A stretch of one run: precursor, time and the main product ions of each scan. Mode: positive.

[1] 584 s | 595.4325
| mass/charge | Intensity |
| ----- | ----- |
| 237.0574 | 5.5 |
| 337.1685 | 10.6 |
| 338.1717 | 5.8 |
| 339.1837 | 100.0 |
| 340.1877 | 21.3 |
| 341.1988 | 46.3 |
| 342.2036 | 8.3 |
| 343.2159 | 13.6 |
| 593.4251 | 10.6 |
| 595.4326 | 79.2 |

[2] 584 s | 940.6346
| mass/charge | Intensity |
| ----- | ----- |
| 104.0803 | 4.3 |
| 132.0773 | 4.6 |
| 314.0907 | 12.1 |
| 544.3622 | 66.9 |
| 545.3665 | 26.8 |
| 546.3651 | 5.9 |
| 562.3714 | 26.7 |
| 563.3779 | 8.9 |
| 681.5818 | 3.3 |
| 940.6329 | 100.0 |

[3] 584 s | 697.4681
| mass/charge | Intensity |
| ----- | ----- |
| 319.1764 | 7.9 |
| 381.1979 | 9.7 |
| 577.4229 | 26.7 |
| 578.4218 | 10.3 |
| 637.4445 | 77.7 |
| 638.4471 | 29.9 |
| 639.4469 | 9.3 |
| 694.5428 | 13.3 |
| 695.5126 | 14.2 |
| 697.4705 | 100.0 |

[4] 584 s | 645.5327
| mass/charge | Intensity |
| ----- | ----- |
| 262.2396 | 46.1 |
| 264.2553 | 67.5 |
| 280.2506 | 53.7 |
| 500.4792 | 72.9 |
| 501.4820 | 37.7 |
| 502.4957 | 81.9 |
| 518.4908 | 77.8 |
| 520.5040 | 100.0 |
| 521.5111 | 38.2 |
| 643.4570 | 86.3 |

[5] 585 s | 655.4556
| mass/charge | Intensity |
| ----- | ----- |
| 295.1906 | 3.1 |
| 339.1839 | 59.0 |
| 340.1869 | 13.4 |
| 399.2076 | 74.9 |
| 400.2107 | 19.5 |
| 401.2161 | 3.6 |
| 595.4329 | 12.3 |
| 596.4396 | 4.1 |
| 653.4661 | 3.4 |
| 655.4552 | 100.0 |

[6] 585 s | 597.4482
| mass/charge | Intensity |
| ----- | ----- |
| 237.0583 | 13.2 |
| 291.1444 | 6.2 |
| 339.1835 | 54.2 |
| 340.1895 | 10.6 |
| 341.1999 | 51.6 |
| 342.2021 | 11.5 |
| 343.2151 | 28.4 |
| 344.2196 | 6.5 |
| 595.4331 | 65.9 |
| 597.4484 | 100.0 |

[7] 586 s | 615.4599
| mass/charge | Intensity |
| ----- | ----- |
| 357.1985 | 2.5 |
| 359.2124 | 4.3 |
| 612.4384 | 2.9 |
| 612.4648 | 3.2 |
| 612.5198 | 7.4 |
| 613.4447 | 39.1 |
| 615.4592 | 100.0 |

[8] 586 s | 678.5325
| mass/charge | Intensity |
| ----- | ----- |
| 121.0769 | 20.3 |
| 133.0781 | 27.4 |
| 213.1474 | 48.4 |
| 271.1926 | 100.0 |
| 272.1960 | 24.5 |
| 299.1922 | 26.0 |
| 371.2093 | 35.0 |
| 675.4718 | 28.6 |
| 675.5168 | 20.5 |
| 678.5228 | 33.0 |

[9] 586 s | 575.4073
| mass/charge | Intensity |
| ----- | ----- |
| 317.1952 | 4.3 |
| 323.1881 | 100.0 |
| 324.1929 | 23.7 |
| 325.2028 | 7.2 |
| 572.4335 | 10.5 |
| 573.4174 | 21.4 |
| 573.4448 | 23.2 |
| 575.4088 | 43.3 |

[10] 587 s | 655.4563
| mass/charge | Intensity |
| ----- | ----- |
| 339.1842 | 63.9 |
| 340.1881 | 13.1 |
| 399.2081 | 83.8 |
| 400.2116 | 20.2 |
| 401.2200 | 6.4 |
| 595.4304 | 11.7 |
| 596.4388 | 5.8 |
| 597.4469 | 4.1 |
| 653.4755 | 7.9 |
| 655.4552 | 100.0 |

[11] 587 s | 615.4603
| mass/charge | Intensity |
| ----- | ----- |
| 357.1952 | 2.7 |
| 359.2111 | 3.9 |
| 612.4710 | 3.0 |
| 612.5190 | 5.2 |
| 613.4448 | 31.4 |
| 613.5204 | 2.9 |
| 615.4589 | 100.0 |

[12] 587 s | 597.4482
| mass/charge | Intensity |
| ----- | ----- |
| 325.2024 | 7.7 |
| 339.1839 | 25.1 |
| 340.1880 | 7.4 |
| 341.1992 | 53.6 |
| 342.2012 | 7.8 |
| 343.2148 | 36.2 |
| 344.2183 | 6.9 |
| 345.2321 | 7.2 |
| 595.4323 | 61.4 |
| 597.4465 | 100.0 |

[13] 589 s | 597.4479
| mass/charge | Intensity |
| ----- | ----- |
| 237.0585 | 5.7 |
| 238.2390 | 7.1 |
| 339.1836 | 32.0 |
| 339.2908 | 10.6 |
| 340.1888 | 5.9 |
| 341.1991 | 34.6 |
| 342.2040 | 11.5 |
| 343.2148 | 25.5 |
| 595.4321 | 36.8 |
| 597.4474 | 100.0 |

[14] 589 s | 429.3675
| mass/charge | Intensity |
| ----- | ----- |
| 149.0746 | 12.4 |
| 163.0917 | 14.0 |
| 165.0707 | 100.0 |
| 166.0742 | 12.1 |
| 177.0715 | 14.7 |
| 191.0883 | 17.1 |
| 205.1054 | 17.2 |
| 219.1216 | 9.2 |
| 233.1381 | 5.6 |
| 429.3668 | 14.5 |

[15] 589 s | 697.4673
| mass/charge | Intensity |
| ----- | ----- |
| 381.1906 | 20.4 |
| 577.4180 | 28.6 |
| 579.4360 | 42.1 |
| 637.4460 | 32.3 |
| 638.4526 | 20.9 |
| 639.4579 | 99.8 |
| 640.4653 | 43.7 |
| 694.5426 | 44.4 |
| 695.5145 | 24.3 |
| 697.4750 | 100.0 |

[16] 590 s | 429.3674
| mass/charge | Intensity |
| ----- | ----- |
| 149.0740 | 14.1 |
| 163.0917 | 18.0 |
| 165.0708 | 100.0 |
| 166.0739 | 10.0 |
| 175.0928 | 6.8 |
| 177.0720 | 17.0 |
| 191.0883 | 13.7 |
| 205.1050 | 16.1 |
| 219.1217 | 8.4 |
| 429.3664 | 12.6 |

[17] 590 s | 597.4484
| mass/charge | Intensity |
| ----- | ----- |
| 238.2370 | 9.6 |
| 297.2772 | 7.2 |
| 337.1690 | 7.6 |
| 338.1723 | 8.1 |
| 339.1840 | 28.9 |
| 339.2912 | 15.7 |
| 341.1996 | 28.5 |
| 343.2158 | 18.7 |
| 595.4322 | 37.5 |
| 597.4476 | 100.0 |

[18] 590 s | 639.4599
| mass/charge | Intensity |
| ----- | ----- |
| 339.2910 | 12.0 |
| 355.1791 | 73.3 |
| 356.1828 | 20.2 |
| 385.2281 | 7.9 |
| 387.2061 | 7.8 |
| 500.4820 | 9.0 |
| 581.4545 | 8.5 |
| 636.4532 | 8.1 |
| 637.4558 | 11.3 |
| 639.4587 | 100.0 |

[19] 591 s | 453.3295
| mass/charge | Intensity |
| ----- | ----- |
| 135.0943 | 4.7 |
| 187.0181 | 100.0 |
| 188.0210 | 15.3 |
| 205.0292 | 5.9 |
| 279.1055 | 4.1 |
| 451.2687 | 4.4 |
| 453.3293 | 17.1 |

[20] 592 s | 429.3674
| mass/charge | Intensity |
| ----- | ----- |
| 149.0744 | 12.2 |
| 163.0908 | 18.3 |
| 165.0705 | 100.0 |
| 166.0741 | 10.3 |
| 175.0921 | 7.0 |
| 177.0712 | 20.7 |
| 191.0876 | 18.0 |
| 205.1048 | 14.4 |
| 219.1217 | 9.2 |
| 429.3674 | 11.8 |

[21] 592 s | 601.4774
| mass/charge | Intensity |
| ----- | ----- |
| 341.2007 | 2.3 |
| 342.2029 | 2.6 |
| 343.2159 | 13.2 |
| 344.2188 | 3.2 |
| 345.2302 | 17.9 |
| 346.2361 | 5.5 |
| 555.4719 | 4.6 |
| 598.4500 | 13.3 |
| 599.4624 | 50.1 |
| 601.4788 | 100.0 |

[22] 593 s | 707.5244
| mass/charge | Intensity |
| ----- | ----- |
| 358.3000 | 1.3 |
| 422.2998 | 3.4 |
| 449.2629 | 3.0 |
| 451.2767 | 26.3 |
| 452.2835 | 7.1 |
| 453.2851 | 2.0 |
| 642.5820 | 1.8 |
| 704.5331 | 3.5 |
| 705.5071 | 10.5 |
| 707.5240 | 100.0 |

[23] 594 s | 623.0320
| mass/charge | Intensity |
| ----- | ----- |
| 369.1953 | 24.3 |
| 393.9623 | 15.8 |
| 413.9707 | 11.1 |
| 415.9671 | 13.0 |
| 455.9834 | 14.4 |
| 475.9904 | 18.7 |
| 477.9869 | 30.1 |
| 540.0043 | 74.7 |
| 558.0154 | 29.2 |
| 623.0317 | 100.0 |

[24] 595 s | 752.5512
| mass/charge | Intensity |
| ----- | ----- |
| 276.2570 | 7.5 |
| 493.2747 | 8.8 |
| 497.3052 | 15.9 |
| 498.3104 | 6.6 |
| 628.5306 | 5.3 |
| 688.5500 | 22.7 |
| 689.5545 | 10.1 |
| 749.5205 | 100.0 |
| 750.5240 | 54.2 |
| 752.5498 | 61.5 |

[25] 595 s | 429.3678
| mass/charge | Intensity |
| ----- | ----- |
| 149.0732 | 13.9 |
| 163.0915 | 22.0 |
| 165.0706 | 100.0 |
| 166.0737 | 6.5 |
| 175.0916 | 8.8 |
| 177.0711 | 16.7 |
| 191.0877 | 18.4 |
| 205.1055 | 19.0 |
| 219.1215 | 7.3 |
| 429.3670 | 13.8 |

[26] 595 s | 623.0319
| mass/charge | Intensity |
| ----- | ----- |
| 369.1960 | 26.2 |
| 393.9645 | 17.5 |
| 413.9726 | 12.3 |
| 455.9832 | 14.8 |
| 475.9885 | 15.1 |
| 477.9864 | 28.6 |
| 540.0042 | 77.6 |
| 541.0067 | 10.8 |
| 558.0157 | 21.9 |
| 623.0310 | 100.0 |

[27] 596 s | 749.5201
| mass/charge | Intensity |
| ----- | ----- |
| 184.0546 | 18.8 |
| 185.0576 | 1.4 |
| 313.2635 | 1.9 |
| 493.2751 | 6.2 |
| 494.2793 | 1.9 |
| 497.3045 | 13.9 |
| 498.3098 | 3.9 |
| 688.5488 | 2.8 |
| 746.6031 | 2.0 |
| 749.5206 | 100.0 |

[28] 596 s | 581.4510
| mass/charge | Intensity |
| ----- | ----- |
| 145.0789 | 5.0 |
| 171.0938 | 4.8 |
| 323.1866 | 23.1 |
| 325.2037 | 65.2 |
| 326.2077 | 15.3 |
| 327.2198 | 23.3 |
| 351.1852 | 9.1 |
| 578.4460 | 6.3 |
| 579.4365 | 74.4 |
| 581.4525 | 100.0 |

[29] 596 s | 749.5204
| mass/charge | Intensity |
| ----- | ----- |
| 184.0546 | 7.7 |
| 239.2212 | 0.8 |
| 243.0701 | 0.6 |
| 313.2639 | 1.4 |
| 493.2745 | 7.0 |
| 494.2766 | 1.8 |
| 497.3056 | 15.5 |
| 498.3083 | 3.9 |
| 746.6021 | 1.0 |
| 749.5200 | 100.0 |

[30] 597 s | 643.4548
| mass/charge | Intensity |
| ----- | ----- |
| 264.2558 | 9.5 |
| 280.2519 | 4.8 |
| 357.1947 | 5.6 |
| 500.4810 | 4.6 |
| 502.4948 | 16.7 |
| 518.4884 | 4.7 |
| 520.5060 | 14.9 |
| 640.4660 | 5.2 |
| 641.4749 | 18.6 |
| 643.4545 | 100.0 |

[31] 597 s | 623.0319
| mass/charge | Intensity |
| ----- | ----- |
| 393.9642 | 15.1 |
| 413.9723 | 8.7 |
| 415.9651 | 8.9 |
| 455.9834 | 15.5 |
| 475.9894 | 15.2 |
| 477.9860 | 30.2 |
| 540.0040 | 71.4 |
| 541.0060 | 10.0 |
| 558.0145 | 23.3 |
| 623.0317 | 100.0 |

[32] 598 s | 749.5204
| mass/charge | Intensity |
| ----- | ----- |
| 184.0545 | 10.5 |
| 239.2223 | 1.4 |
| 313.2639 | 2.1 |
| 493.2739 | 8.7 |
| 494.2778 | 2.0 |
| 497.3059 | 19.7 |
| 498.3097 | 5.3 |
| 499.3101 | 1.2 |
| 746.6003 | 1.1 |
| 749.5200 | 100.0 |

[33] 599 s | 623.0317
| mass/charge | Intensity |
| ----- | ----- |
| 371.2129 | 8.2 |
| 393.9637 | 15.7 |
| 413.9714 | 10.3 |
| 415.9682 | 7.0 |
| 455.9841 | 14.3 |
| 475.9902 | 15.8 |
| 477.9865 | 27.4 |
| 540.0038 | 79.4 |
| 558.0146 | 22.2 |
| 623.0325 | 100.0 |

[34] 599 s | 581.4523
| mass/charge | Intensity |
| ----- | ----- |
| 107.0588 | 4.8 |
| 159.0960 | 4.2 |
| 323.1884 | 16.9 |
| 324.1938 | 5.8 |
| 325.2038 | 68.3 |
| 326.2063 | 13.0 |
| 327.2184 | 13.6 |
| 578.4243 | 5.6 |
| 579.4357 | 56.6 |
| 581.4529 | 100.0 |

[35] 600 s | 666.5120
| mass/charge | Intensity |
| ----- | ----- |
| 147.9917 | 6.7 |
| 374.2961 | 15.8 |
| 375.3007 | 3.8 |
| 438.2959 | 38.1 |
| 439.2991 | 9.6 |
| 542.4855 | 4.4 |
| 560.5051 | 3.6 |
| 602.5125 | 28.8 |
| 603.5129 | 12.5 |
| 666.5104 | 100.0 |

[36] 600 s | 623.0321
| mass/charge | Intensity |
| ----- | ----- |
| 371.2102 | 9.1 |
| 393.9638 | 15.7 |
| 413.9704 | 11.4 |
| 415.9670 | 9.9 |
| 455.9833 | 15.5 |
| 475.9902 | 16.5 |
| 477.9853 | 30.7 |
| 540.0039 | 75.6 |
| 558.0156 | 26.5 |
| 623.0319 | 100.0 |

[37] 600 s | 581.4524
| mass/charge | Intensity |
| ----- | ----- |
| 105.0450 | 2.5 |
| 323.1877 | 17.0 |
| 325.2037 | 39.4 |
| 326.2086 | 11.3 |
| 327.2183 | 15.5 |
| 328.2224 | 2.5 |
| 578.4237 | 3.7 |
| 578.5849 | 2.5 |
| 579.4348 | 38.3 |
| 581.4529 | 100.0 |

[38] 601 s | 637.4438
| mass/charge | Intensity |
| ----- | ----- |
| 321.1722 | 21.5 |
| 322.1749 | 4.3 |
| 381.1963 | 100.0 |
| 382.2000 | 27.2 |
| 383.2047 | 4.1 |
| 637.4438 | 59.3 |

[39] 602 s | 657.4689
| mass/charge | Intensity |
| ----- | ----- |
| 151.0534 | 1.0 |
| 253.1827 | 0.8 |
| 299.1894 | 0.7 |
| 353.2010 | 1.3 |
| 401.2249 | 1.1 |
| 597.4487 | 1.6 |
| 598.4527 | 0.7 |
| 654.4839 | 0.9 |
| 655.4860 | 2.5 |
| 657.4707 | 100.0 |

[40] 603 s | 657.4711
| mass/charge | Intensity |
| ----- | ----- |
| 151.0538 | 0.7 |
| 353.2019 | 0.6 |
| 401.2251 | 1.2 |
| 417.3313 | 0.6 |
| 597.4482 | 1.3 |
| 598.4471 | 0.6 |
| 655.4598 | 1.8 |
| 655.4900 | 2.2 |
| 657.4713 | 100.0 |

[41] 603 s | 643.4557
| mass/charge | Intensity |
| ----- | ----- |
| 264.2548 | 6.2 |
| 385.2283 | 2.6 |
| 387.2099 | 4.7 |
| 500.4794 | 3.3 |
| 502.4959 | 6.5 |
| 520.5059 | 5.8 |
| 535.3192 | 2.3 |
| 640.4713 | 2.3 |
| 641.4769 | 11.2 |
| 643.4558 | 100.0 |

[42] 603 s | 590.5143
| mass/charge | Intensity |
| ----- | ----- |
| 145.0782 | 12.5 |
| 257.2126 | 24.1 |
| 274.2411 | 22.3 |
| 280.2512 | 36.6 |
| 331.2163 | 12.9 |
| 337.1679 | 100.0 |
| 338.1700 | 14.4 |
| 554.4941 | 12.9 |
| 587.4655 | 23.2 |
| 588.4697 | 13.2 |

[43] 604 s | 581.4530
| mass/charge | Intensity |
| ----- | ----- |
| 145.0787 | 4.2 |
| 323.1883 | 8.6 |
| 325.2040 | 100.0 |
| 326.2079 | 24.5 |
| 327.2185 | 11.9 |
| 579.4364 | 19.8 |
| 581.4529 | 85.6 |

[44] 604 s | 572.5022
| mass/charge | Intensity |
| ----- | ----- |
| 145.0778 | 40.6 |
| 147.0946 | 35.3 |
| 280.2505 | 32.3 |
| 313.1680 | 48.3 |
| 313.2027 | 35.2 |
| 315.1825 | 39.4 |
| 569.4143 | 85.1 |
| 569.4487 | 81.4 |
| 570.4270 | 100.0 |
| 570.5165 | 32.7 |

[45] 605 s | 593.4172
| mass/charge | Intensity |
| ----- | ----- |
| 337.1681 | 100.0 |
| 338.1715 | 22.6 |
| 593.4168 | 12.5 |

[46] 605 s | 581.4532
| mass/charge | Intensity |
| ----- | ----- |
| 107.0588 | 4.9 |
| 267.1992 | 5.8 |
| 323.1876 | 13.3 |
| 325.2036 | 100.0 |
| 326.2066 | 23.3 |
| 327.2187 | 17.4 |
| 578.4467 | 8.1 |
| 579.4395 | 23.4 |
| 581.4523 | 84.1 |

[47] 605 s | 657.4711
| mass/charge | Intensity |
| ----- | ----- |
| 355.2132 | 1.8 |
| 399.2081 | 1.7 |
| 401.2224 | 1.8 |
| 401.2575 | 1.7 |
| 403.2400 | 1.4 |
| 597.4460 | 1.4 |
| 598.4493 | 1.3 |
| 654.4793 | 1.8 |
| 655.4648 | 7.4 |
| 657.4718 | 100.0 |

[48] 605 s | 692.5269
| mass/charge | Intensity |
| ----- | ----- |
| 374.2960 | 13.2 |
| 375.2981 | 3.2 |
| 438.2969 | 30.5 |
| 439.2992 | 7.0 |
| 628.5276 | 26.1 |
| 629.5314 | 12.4 |
| 630.5369 | 4.1 |
| 689.5037 | 3.6 |
| 690.5107 | 4.5 |
| 692.5264 | 100.0 |

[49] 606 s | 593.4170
| mass/charge | Intensity |
| ----- | ----- |
| 337.1684 | 100.0 |
| 338.1717 | 21.6 |
| 593.4172 | 13.7 |

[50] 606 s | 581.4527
| mass/charge | Intensity |
| ----- | ----- |
| 107.0597 | 13.5 |
| 159.0954 | 7.2 |
| 323.1879 | 32.2 |
| 324.1921 | 8.6 |
| 325.2036 | 100.0 |
| 326.2072 | 21.2 |
| 327.2166 | 12.3 |
| 578.4458 | 43.4 |
| 579.4393 | 44.0 |
| 581.4525 | 92.4 |

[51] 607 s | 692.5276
| mass/charge | Intensity |
| ----- | ----- |
| 374.2955 | 11.5 |
| 438.2958 | 26.4 |
| 439.2987 | 6.8 |
| 440.2983 | 3.4 |
| 628.5277 | 25.4 |
| 629.5320 | 11.1 |
| 630.5396 | 3.9 |
| 689.5002 | 3.9 |
| 690.5074 | 6.6 |
| 692.5265 | 100.0 |

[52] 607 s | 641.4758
| mass/charge | Intensity |
| ----- | ----- |
| 341.2368 | 10.6 |
| 357.1945 | 7.4 |
| 357.2309 | 33.2 |
| 358.2351 | 8.4 |
| 381.1966 | 7.2 |
| 382.2005 | 11.8 |
| 385.2276 | 55.9 |
| 386.2308 | 14.2 |
| 639.4582 | 15.7 |
| 641.4753 | 100.0 |

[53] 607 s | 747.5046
| mass/charge | Intensity |
| ----- | ----- |
| 184.0545 | 49.6 |
| 233.0656 | 8.4 |
| 251.0765 | 22.9 |
| 269.0894 | 27.3 |
| 635.3750 | 5.4 |
| 687.4813 | 13.6 |
| 688.4829 | 7.5 |
| 744.5414 | 49.0 |
| 745.5428 | 27.1 |
| 747.5043 | 100.0 |

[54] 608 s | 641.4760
| mass/charge | Intensity |
| ----- | ----- |
| 357.2304 | 19.9 |
| 381.1996 | 10.5 |
| 382.2003 | 30.2 |
| 383.2113 | 25.6 |
| 385.2274 | 43.5 |
| 581.4521 | 15.7 |
| 638.4498 | 17.4 |
| 638.5349 | 16.8 |
| 639.4603 | 39.2 |
| 641.4756 | 100.0 |

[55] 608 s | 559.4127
| mass/charge | Intensity |
| ----- | ----- |
| 145.0787 | 11.8 |
| 159.0957 | 11.4 |
| 165.0706 | 11.4 |
| 264.2573 | 9.9 |
| 301.2040 | 23.4 |
| 303.1820 | 13.8 |
| 307.1949 | 15.3 |
| 556.4410 | 16.7 |
| 557.4515 | 85.9 |
| 559.4167 | 100.0 |

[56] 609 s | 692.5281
| mass/charge | Intensity |
| ----- | ----- |
| 374.2963 | 11.7 |
| 375.2993 | 3.4 |
| 438.2955 | 25.0 |
| 439.2986 | 7.6 |
| 628.5266 | 26.6 |
| 629.5328 | 11.7 |
| 630.5411 | 4.6 |
| 689.5018 | 3.3 |
| 690.5147 | 3.0 |
| 692.5269 | 100.0 |

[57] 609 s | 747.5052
| mass/charge | Intensity |
| ----- | ----- |
| 184.0547 | 99.5 |
| 185.0578 | 9.2 |
| 251.0779 | 43.8 |
| 252.0795 | 10.2 |
| 269.0873 | 11.1 |
| 308.1396 | 7.9 |
| 684.5185 | 9.6 |
| 744.5401 | 100.0 |
| 745.5462 | 62.8 |
| 747.5054 | 93.0 |

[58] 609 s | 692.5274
| mass/charge | Intensity |
| ----- | ----- |
| 152.0467 | 1.8 |
| 374.2949 | 13.6 |
| 375.3002 | 3.2 |
| 438.2959 | 29.0 |
| 439.2998 | 9.2 |
| 440.2951 | 1.9 |
| 628.5291 | 29.3 |
| 629.5305 | 12.2 |
| 630.5401 | 4.1 |
| 692.5276 | 100.0 |

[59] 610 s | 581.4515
| mass/charge | Intensity |
| ----- | ----- |
| 147.0949 | 4.4 |
| 307.1922 | 6.4 |
| 323.1881 | 19.8 |
| 324.1907 | 7.5 |
| 325.2034 | 100.0 |
| 326.2070 | 27.2 |
| 327.2176 | 24.0 |
| 578.4449 | 23.9 |
| 579.4370 | 55.0 |
| 581.4518 | 83.4 |

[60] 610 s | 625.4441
| mass/charge | Intensity |
| ----- | ----- |
| 369.1960 | 74.9 |
| 370.1990 | 18.6 |
| 477.9860 | 5.6 |
| 540.0043 | 13.1 |
| 558.0145 | 5.5 |
| 622.0286 | 100.0 |
| 623.0322 | 23.1 |
| 623.4660 | 4.6 |
| 625.4443 | 21.5 |

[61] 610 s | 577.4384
| mass/charge | Intensity |
| ----- | ----- |
| 147.0942 | 6.2 |
| 295.1771 | 7.1 |
| 307.1934 | 5.5 |
| 323.1877 | 41.7 |
| 324.1908 | 7.7 |
| 325.2042 | 100.0 |
| 326.2066 | 9.2 |
| 574.4212 | 9.1 |
| 575.4161 | 15.1 |
| 577.4365 | 56.7 |

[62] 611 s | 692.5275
| mass/charge | Intensity |
| ----- | ----- |
| 374.2952 | 15.1 |
| 375.2995 | 4.2 |
| 438.2968 | 34.5 |
| 439.2993 | 9.6 |
| 440.2988 | 2.9 |
| 628.5277 | 27.6 |
| 629.5312 | 12.8 |
| 630.5336 | 2.7 |
| 689.5317 | 2.8 |
| 692.5276 | 100.0 |

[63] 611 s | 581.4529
| mass/charge | Intensity |
| ----- | ----- |
| 307.1920 | 7.9 |
| 323.1875 | 6.3 |
| 325.2037 | 100.0 |
| 326.2078 | 22.1 |
| 327.2173 | 6.2 |
| 579.4344 | 23.8 |
| 581.4518 | 48.6 |

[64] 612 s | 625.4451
| mass/charge | Intensity |
| ----- | ----- |
| 369.1952 | 13.9 |
| 371.2110 | 5.2 |
| 477.9845 | 5.4 |
| 540.0033 | 14.1 |
| 558.0138 | 4.4 |
| 558.4832 | 4.6 |
| 622.0288 | 100.0 |
| 623.0319 | 24.0 |
| 623.4617 | 5.7 |
| 625.4475 | 6.6 |

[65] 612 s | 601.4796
| mass/charge | Intensity |
| ----- | ----- |
| 219.0462 | 6.6 |
| 343.2153 | 22.9 |
| 344.2195 | 6.1 |
| 345.2304 | 26.2 |
| 346.2352 | 6.6 |
| 539.4394 | 4.7 |
| 581.4138 | 5.8 |
| 598.4522 | 14.9 |
| 599.4625 | 56.2 |
| 601.4788 | 100.0 |

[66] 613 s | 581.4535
| mass/charge | Intensity |
| ----- | ----- |
| 307.1903 | 4.7 |
| 323.1881 | 23.8 |
| 324.1917 | 7.1 |
| 325.2036 | 100.0 |
| 326.2077 | 23.0 |
| 327.2194 | 16.5 |
| 578.4278 | 5.1 |
| 579.4358 | 56.6 |
| 581.4520 | 81.8 |

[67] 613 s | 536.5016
| mass/charge | Intensity |
| ----- | ----- |
| 250.2386 | 8.2 |
| 262.2398 | 100.0 |
| 263.2426 | 21.2 |
| 280.2508 | 17.4 |

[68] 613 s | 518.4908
| mass/charge | Intensity |
| ----- | ----- |
| 250.2378 | 8.5 |
| 256.2495 | 5.1 |
| 262.2398 | 100.0 |
| 263.2434 | 22.3 |
| 280.2511 | 19.7 |
| 281.2542 | 4.2 |

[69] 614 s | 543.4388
| mass/charge | Intensity |
| ----- | ----- |
| 149.0742 | 15.3 |
| 165.0706 | 100.0 |
| 191.0889 | 16.9 |
| 203.0901 | 27.6 |
| 205.1038 | 23.4 |
| 217.1052 | 15.7 |
| 231.1227 | 22.5 |
| 287.1900 | 17.9 |
| 541.4193 | 39.5 |
| 543.4322 | 13.5 |

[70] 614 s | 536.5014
| mass/charge | Intensity |
| ----- | ----- |
| 250.2387 | 7.7 |
| 262.2396 | 100.0 |
| 263.2430 | 21.7 |
| 280.2513 | 17.1 |

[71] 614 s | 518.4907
| mass/charge | Intensity |
| ----- | ----- |
| 250.2390 | 7.7 |
| 262.2399 | 100.0 |
| 263.2426 | 21.7 |
| 280.2512 | 21.6 |
| 281.2538 | 4.3 |

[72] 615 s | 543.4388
| mass/charge | Intensity |
| ----- | ----- |
| 149.0751 | 12.9 |
| 165.0704 | 100.0 |
| 177.0732 | 11.1 |
| 191.0890 | 15.8 |
| 203.0909 | 24.3 |
| 205.1067 | 15.9 |
| 231.1217 | 22.8 |
| 287.1888 | 27.7 |
| 541.4202 | 69.8 |
| 543.4358 | 39.2 |

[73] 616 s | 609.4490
| mass/charge | Intensity |
| ----- | ----- |
| 145.0791 | 4.2 |
| 337.1692 | 5.2 |
| 351.1829 | 7.7 |
| 353.2012 | 56.7 |
| 354.2032 | 15.4 |
| 355.2148 | 37.5 |
| 356.2175 | 6.1 |
| 357.2266 | 3.4 |
| 607.4338 | 21.7 |
| 609.4510 | 100.0 |

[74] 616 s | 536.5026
| mass/charge | Intensity |
| ----- | ----- |
| 119.0609 | 4.1 |
| 250.2382 | 8.5 |
| 262.2394 | 100.0 |
| 263.2437 | 18.9 |
| 264.2495 | 4.7 |
| 280.2512 | 21.2 |
| 281.1406 | 5.1 |
| 281.2525 | 4.9 |
| 282.2673 | 8.1 |

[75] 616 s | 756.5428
| mass/charge | Intensity |
| ----- | ----- |
| 274.1318 | 4.0 |
| 320.1400 | 14.8 |
| 362.2666 | 4.2 |
| 584.3907 | 5.1 |
| 644.4157 | 5.1 |
| 696.5171 | 12.0 |
| 697.5211 | 4.2 |
| 753.5534 | 10.3 |
| 754.5457 | 4.9 |
| 756.5406 | 100.0 |

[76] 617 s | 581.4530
| mass/charge | Intensity |
| ----- | ----- |
| 323.1882 | 41.5 |
| 324.1909 | 8.5 |
| 325.2031 | 39.0 |
| 326.2062 | 9.5 |
| 327.1835 | 6.4 |
| 327.2208 | 28.8 |
| 328.2224 | 6.5 |
| 578.4440 | 7.9 |
| 579.4364 | 100.0 |
| 581.4531 | 92.5 |

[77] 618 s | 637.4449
| mass/charge | Intensity |
| ----- | ----- |
| 353.2233 | 5.4 |
| 381.1956 | 31.8 |
| 382.1993 | 8.7 |
| 635.4863 | 100.0 |
| 637.4492 | 7.1 |

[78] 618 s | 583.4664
| mass/charge | Intensity |
| ----- | ----- |
| 324.1926 | 7.8 |
| 325.2043 | 37.1 |
| 326.2082 | 6.6 |
| 327.2191 | 29.1 |
| 328.2206 | 8.3 |
| 329.1999 | 7.0 |
| 580.4397 | 23.9 |
| 580.6415 | 5.3 |
| 581.4523 | 87.3 |
| 583.4666 | 100.0 |

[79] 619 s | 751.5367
| mass/charge | Intensity |
| ----- | ----- |
| 184.0554 | 3.7 |
| 307.2864 | 3.8 |
| 361.2671 | 22.4 |
| 362.2706 | 5.1 |
| 392.2870 | 8.4 |
| 495.2885 | 8.7 |
| 497.3039 | 17.4 |
| 498.3077 | 4.1 |
| 749.5405 | 7.5 |
| 751.5355 | 100.0 |

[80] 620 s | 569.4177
| mass/charge | Intensity |
| ----- | ----- |
| 185.1155 | 1.8 |
| 311.1872 | 2.4 |
| 313.1662 | 20.9 |
| 313.2045 | 2.2 |
| 313.2610 | 2.6 |
| 314.1712 | 3.5 |
| 315.1815 | 6.2 |
| 325.2030 | 2.4 |
| 567.4360 | 14.3 |
| 569.4174 | 100.0 |

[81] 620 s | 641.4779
| mass/charge | Intensity |
| ----- | ----- |
| 183.0440 | 3.9 |
| 383.2151 | 4.3 |
| 385.2284 | 24.7 |
| 386.2337 | 5.3 |
| 387.2389 | 6.5 |
| 520.5055 | 4.3 |
| 581.4575 | 8.6 |
| 638.5326 | 13.5 |
| 639.4619 | 29.7 |
| 641.4758 | 100.0 |

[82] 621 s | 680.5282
| mass/charge | Intensity |
| ----- | ----- |
| 374.2946 | 13.6 |
| 375.2975 | 3.9 |
| 425.2652 | 2.0 |
| 438.2963 | 28.4 |
| 439.2999 | 10.9 |
| 440.2948 | 1.9 |
| 616.5305 | 24.8 |
| 617.5341 | 12.3 |
| 677.5133 | 3.2 |
| 680.5276 | 100.0 |

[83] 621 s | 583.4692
| mass/charge | Intensity |
| ----- | ----- |
| 323.1891 | 2.3 |
| 324.1913 | 2.5 |
| 325.2040 | 23.1 |
| 326.2077 | 4.8 |
| 327.2194 | 16.3 |
| 328.2246 | 2.2 |
| 329.2339 | 4.6 |
| 580.4427 | 7.5 |
| 581.4539 | 54.7 |
| 583.4698 | 100.0 |

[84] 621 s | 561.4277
| mass/charge | Intensity |
| ----- | ----- |
| 119.0608 | 8.3 |
| 145.0786 | 5.6 |
| 159.0962 | 4.8 |
| 303.2183 | 7.4 |
| 309.2046 | 4.9 |
| 558.5200 | 11.2 |
| 559.4127 | 100.0 |
| 559.4649 | 20.6 |
| 559.5159 | 16.0 |
| 561.4272 | 48.5 |

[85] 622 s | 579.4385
| mass/charge | Intensity |
| ----- | ----- |
| 321.1730 | 13.5 |
| 323.1895 | 80.1 |
| 324.1914 | 13.7 |
| 325.2027 | 86.8 |
| 326.2061 | 14.7 |
| 327.2201 | 37.1 |
| 464.3004 | 22.6 |
| 576.4302 | 75.1 |
| 577.4287 | 49.3 |
| 579.4379 | 100.0 |

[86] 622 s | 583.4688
| mass/charge | Intensity |
| ----- | ----- |
| 323.1908 | 2.5 |
| 324.1922 | 3.0 |
| 325.2026 | 23.5 |
| 326.2074 | 2.8 |
| 327.2191 | 20.5 |
| 328.2240 | 3.6 |
| 329.2350 | 10.6 |
| 580.4417 | 8.0 |
| 581.4515 | 55.5 |
| 583.4674 | 100.0 |

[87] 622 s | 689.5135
| mass/charge | Intensity |
| ----- | ----- |
| 372.2763 | 3.5 |
| 433.2663 | 20.0 |
| 434.2687 | 7.4 |
| 436.2803 | 7.3 |
| 605.4528 | 4.7 |
| 628.5328 | 5.0 |
| 686.5112 | 6.6 |
| 687.5141 | 5.8 |
| 687.5770 | 2.5 |
| 689.5129 | 100.0 |

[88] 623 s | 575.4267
| mass/charge | Intensity |
| ----- | ----- |
| 317.1609 | 2.2 |
| 317.1978 | 2.3 |
| 323.1870 | 7.6 |
| 351.1716 | 4.8 |
| 463.3000 | 22.0 |
| 464.3020 | 5.5 |
| 572.4689 | 7.5 |
| 573.4178 | 13.4 |
| 573.4453 | 15.3 |
| 575.4272 | 100.0 |

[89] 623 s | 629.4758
| mass/charge | Intensity |
| ----- | ----- |
| 265.1643 | 5.3 |
| 371.2115 | 74.6 |
| 372.2156 | 18.4 |
| 373.2244 | 6.1 |
| 405.2907 | 6.2 |
| 626.5333 | 9.5 |
| 627.4587 | 24.6 |
| 629.4753 | 100.0 |

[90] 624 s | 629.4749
| mass/charge | Intensity |
| ----- | ----- |
| 265.1634 | 4.3 |
| 371.2118 | 100.0 |
| 372.2143 | 21.3 |
| 373.2244 | 6.7 |
| 626.5343 | 7.5 |
| 627.4605 | 21.9 |
| 629.4753 | 47.2 |

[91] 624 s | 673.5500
| mass/charge | Intensity |
| ----- | ----- |
| 161.1118 | 2.4 |
| 310.2623 | 4.4 |
| 374.2639 | 3.8 |
| 417.3034 | 53.2 |
| 418.3051 | 14.1 |
| 558.3798 | 3.8 |
| 559.3770 | 3.4 |
| 670.5040 | 23.7 |
| 671.5043 | 20.9 |
| 673.5490 | 100.0 |

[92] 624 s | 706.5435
| mass/charge | Intensity |
| ----- | ----- |
| 374.2956 | 11.5 |
| 375.3027 | 3.2 |
| 438.2961 | 28.5 |
| 439.2997 | 8.0 |
| 447.2458 | 5.2 |
| 449.2577 | 5.8 |
| 642.5430 | 25.7 |
| 643.5502 | 11.2 |
| 703.5446 | 4.3 |
| 706.5427 | 100.0 |

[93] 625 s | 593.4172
| mass/charge | Intensity |
| ----- | ----- |
| 309.2073 | 3.9 |
| 337.1697 | 7.9 |
| 338.1717 | 2.5 |
| 339.1852 | 6.3 |
| 339.2269 | 4.5 |
| 341.1997 | 5.1 |
| 353.2010 | 2.5 |
| 590.4435 | 5.4 |
| 591.4473 | 7.0 |
| 593.4178 | 100.0 |

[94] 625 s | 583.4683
| mass/charge | Intensity |
| ----- | ----- |
| 323.1857 | 7.1 |
| 324.1910 | 9.2 |
| 325.2027 | 35.2 |
| 327.1819 | 4.7 |
| 327.2180 | 31.5 |
| 328.2270 | 6.7 |
| 329.2348 | 8.5 |
| 580.4423 | 27.7 |
| 581.4525 | 100.0 |
| 583.4683 | 82.3 |

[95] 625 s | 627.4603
| mass/charge | Intensity |
| ----- | ----- |
| 371.2119 | 100.0 |
| 372.2157 | 23.5 |
| 373.2195 | 5.8 |
| 625.4805 | 6.6 |
| 627.4613 | 17.9 |

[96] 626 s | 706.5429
| mass/charge | Intensity |
| ----- | ----- |
| 374.2947 | 15.2 |
| 438.2975 | 32.4 |
| 439.2977 | 6.2 |
| 447.2458 | 6.1 |
| 449.2616 | 30.3 |
| 450.2639 | 8.2 |
| 642.5449 | 25.2 |
| 643.5472 | 13.4 |
| 703.5676 | 9.3 |
| 706.5436 | 100.0 |

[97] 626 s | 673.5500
| mass/charge | Intensity |
| ----- | ----- |
| 121.0765 | 1.8 |
| 351.1841 | 2.8 |
| 381.3465 | 2.7 |
| 417.3023 | 29.7 |
| 418.3055 | 9.1 |
| 451.2267 | 1.9 |
| 563.3554 | 4.2 |
| 670.5109 | 7.0 |
| 671.4855 | 24.2 |
| 673.5449 | 100.0 |

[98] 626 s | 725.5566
| mass/charge | Intensity |
| ----- | ----- |
| 337.2603 | 1.4 |
| 469.3103 | 34.6 |
| 470.3125 | 10.7 |
| 471.3204 | 1.7 |
| 593.5165 | 2.0 |
| 722.5566 | 2.6 |
| 723.5504 | 3.3 |
| 725.5556 | 100.0 |

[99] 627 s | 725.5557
| mass/charge | Intensity |
| ----- | ----- |
| 104.0801 | 1.9 |
| 337.2588 | 2.2 |
| 469.3096 | 45.5 |
| 470.3139 | 11.0 |
| 471.3146 | 2.6 |
| 593.5081 | 2.7 |
| 722.5593 | 2.9 |
| 723.5630 | 3.3 |
| 725.5566 | 100.0 |

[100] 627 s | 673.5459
| mass/charge | Intensity |
| ----- | ----- |
| 133.0765 | 2.4 |
| 135.0942 | 2.4 |
| 147.0953 | 3.6 |
| 149.1110 | 2.5 |
| 161.1119 | 4.8 |
| 381.3452 | 5.7 |
| 417.3015 | 9.6 |
| 670.5076 | 5.4 |
| 671.4891 | 5.1 |
| 673.5397 | 100.0 |

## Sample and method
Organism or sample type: Sarcophyton glaucum
Acquired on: maXis
Study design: Crude extracts of Sarcophyton soft corals collected around Palau were profiled by LC-MS/MS to explore cembranoid diterpene chemistry. Samples cover two species and genetic clades from several reef sites, alongside reference cembranoid standards and blanks.
Method: C18 reverse phase, ESI positive, maXis
Strain: S. glaucum clade F
Extract: dichloromethane-methanol (1:1)
Setting: Peleliu
Material: soft coral crude extract
Latitude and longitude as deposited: 6.98 N, 134.22 E
Data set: Sarcophyton coral samples from Palau
MassIVE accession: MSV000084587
